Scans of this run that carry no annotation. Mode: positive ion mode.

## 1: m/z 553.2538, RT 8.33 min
{"mz_array": [109.098, 127.141, 168.034, 171.130, 175.129, 184.889, 211.142, 226.177, 232.162, 243.116, 244.087, 251.121, 285.953, 289.250, 301.146, 321.079, 326.202, 351.251, 419.179, 420.185, 499.203, 553.255],
 "intensity_array": [15.9, 13.4, 12.2, 14.5, 14.3, 12.0, 11.5, 12.8, 11.5, 14.3, 11.5, 11.7, 12.0, 12.4, 23.1, 12.8, 13.2, 11.7, 13.4, 18.9, 11.5, 100.0]}

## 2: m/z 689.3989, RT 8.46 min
{"mz_array": [81.072, 195.003, 196.003, 219.169, 221.097, 233.081, 233.123, 245.085, 280.281, 321.238, 345.965, 353.252, 357.238, 401.297, 483.216, 495.406, 495.466, 496.399, 517.382, 518.389, 535.418, 689.395],
 "intensity_array": [15.1, 100.0, 17.6, 13.4, 12.0, 10.0, 9.4, 9.7, 10.0, 13.5, 10.5, 11.1, 9.9, 9.6, 10.9, 27.2, 12.0, 17.5, 42.7, 25.4, 10.0, 33.3]}

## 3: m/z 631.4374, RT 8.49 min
{"mz_array": [166.079, 176.143, 195.147, 223.100, 230.110, 255.158, 264.206, 284.822, 285.130, 301.140, 301.193, 303.183, 327.232, 329.244, 345.271, 350.234, 351.253, 371.239, 389.252, 416.997, 447.289, 631.434],
 "intensity_array": [12.5, 13.4, 12.6, 11.4, 12.3, 13.0, 11.4, 11.9, 13.4, 23.8, 12.6, 12.1, 37.9, 11.5, 14.5, 11.9, 29.5, 14.8, 15.4, 13.9, 27.1, 100.0]}

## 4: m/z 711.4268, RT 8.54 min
{"mz_array": [97.099, 108.094, 121.098, 127.043, 194.998, 203.098, 211.151, 221.171, 259.202, 264.852, 323.175, 338.156, 382.201, 399.205, 423.365, 454.163, 455.184, 511.286, 535.395, 536.399, 622.035, 711.425],
 "intensity_array": [7.1, 10.1, 6.7, 7.3, 8.7, 6.6, 7.5, 9.6, 7.7, 6.8, 7.7, 7.3, 9.2, 7.0, 8.0, 7.9, 8.7, 13.7, 19.6, 7.3, 6.8, 100.0]}

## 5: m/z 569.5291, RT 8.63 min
{"mz_array": [100.061, 101.051, 107.018, 113.077, 117.032, 117.070, 126.137, 129.075, 131.092, 142.129, 173.106, 197.167, 225.141, 285.315, 302.083, 305.249, 317.247, 318.256, 551.517, 551.792, 552.514, 569.528],
 "intensity_array": [9.4, 13.1, 12.5, 8.6, 9.8, 8.9, 8.8, 8.4, 14.8, 8.2, 10.2, 12.4, 13.9, 8.8, 8.8, 8.8, 22.4, 8.8, 14.1, 8.6, 13.9, 100.0]}

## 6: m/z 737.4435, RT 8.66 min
{"mz_array": [81.074, 85.065, 117.092, 146.093, 207.123, 250.178, 299.099, 327.211, 339.282, 351.241, 353.163, 379.283, 409.769, 437.252, 455.189, 496.832, 521.363, 535.245, 537.301, 561.410, 639.351, 737.443],
 "intensity_array": [6.2, 6.1, 5.4, 4.7, 4.7, 9.5, 5.4, 5.3, 4.7, 7.3, 5.0, 6.1, 5.7, 4.7, 8.2, 4.9, 5.0, 4.8, 9.3, 11.4, 4.9, 100.0]}

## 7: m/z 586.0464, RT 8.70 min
{"mz_array": [168.003, 236.214, 277.142, 287.950, 289.264, 301.142, 302.149, 302.158, 306.226, 313.219, 317.176, 393.970, 421.255, 427.338, 433.988, 455.986, 475.997, 493.998, 558.012, 559.026, 567.323, 586.045],
 "intensity_array": [11.5, 10.8, 11.8, 11.3, 12.2, 15.3, 11.2, 11.0, 11.7, 11.7, 15.8, 28.6, 18.1, 13.6, 23.6, 13.8, 23.5, 20.8, 100.0, 15.4, 11.5, 30.1]}

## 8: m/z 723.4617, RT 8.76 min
{"mz_array": [85.032, 117.092, 119.086, 127.038, 223.128, 231.191, 234.126, 305.170, 327.228, 339.283, 371.992, 376.109, 388.147, 441.215, 523.325, 524.322, 561.412, 561.452, 712.639, 720.484, 720.541, 723.464],
 "intensity_array": [3.9, 9.4, 5.0, 4.6, 4.6, 3.9, 3.9, 4.4, 4.8, 5.6, 4.6, 4.1, 4.1, 18.3, 7.4, 4.1, 6.6, 4.8, 4.1, 4.9, 5.0, 100.0]}

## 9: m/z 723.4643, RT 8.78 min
{"mz_array": [142.130, 146.095, 187.079, 245.231, 302.827, 321.236, 327.157, 327.227, 327.287, 369.202, 373.300, 414.245, 415.991, 425.335, 441.208, 444.145, 464.725, 523.329, 523.455, 561.404, 656.040, 723.461],
 "intensity_array": [8.8, 12.1, 7.6, 9.2, 8.8, 8.0, 8.4, 8.1, 8.7, 9.2, 7.8, 8.1, 8.4, 8.4, 15.2, 8.0, 8.0, 7.8, 8.1, 11.3, 8.4, 100.0]}

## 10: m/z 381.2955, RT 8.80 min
{"mz_array": [81.070, 83.082, 95.087, 100.077, 107.090, 109.100, 111.119, 114.091, 121.105, 125.094, 136.063, 137.134, 141.072, 147.087, 149.136, 150.062, 156.997, 192.154, 212.244, 214.254, 303.311, 338.340],
 "intensity_array": [53.3, 51.7, 66.7, 60.5, 42.8, 43.3, 37.8, 100.0, 37.8, 51.1, 37.8, 41.1, 40.6, 47.8, 48.3, 51.7, 39.5, 40.6, 65.6, 61.1, 66.7, 78.9]}

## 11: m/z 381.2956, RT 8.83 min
{"mz_array": [83.083, 85.103, 86.059, 100.079, 109.105, 114.093, 120.073, 121.103, 123.120, 132.102, 136.056, 149.137, 151.145, 163.110, 163.143, 186.069, 214.250, 262.032, 273.139, 338.344, 364.314, 381.295],
 "intensity_array": [67.2, 51.3, 56.3, 68.9, 67.2, 59.7, 58.8, 54.6, 58.0, 55.5, 53.8, 64.7, 79.8, 58.0, 100.0, 59.7, 84.9, 51.3, 58.8, 69.7, 52.1, 85.7]}

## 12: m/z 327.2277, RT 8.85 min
{"mz_array": [83.085, 99.912, 105.070, 109.104, 123.112, 130.053, 130.115, 139.110, 144.177, 145.085, 155.095, 158.938, 189.118, 201.151, 240.165, 249.134, 255.142, 259.102, 269.178, 283.153, 325.215, 327.229],
 "intensity_array": [11.9, 8.6, 13.7, 8.6, 9.9, 8.5, 8.6, 12.2, 9.3, 8.6, 11.3, 9.7, 9.4, 10.2, 9.6, 11.9, 8.6, 10.8, 8.9, 8.6, 13.0, 100.0]}

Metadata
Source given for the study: environmental samples
Instrument: maXis
Preparation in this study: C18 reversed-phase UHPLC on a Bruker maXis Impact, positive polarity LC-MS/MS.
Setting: cave
Material: bacterial isolate
Dataset: Cave Bacteria Metabolic Profiling
MassIVE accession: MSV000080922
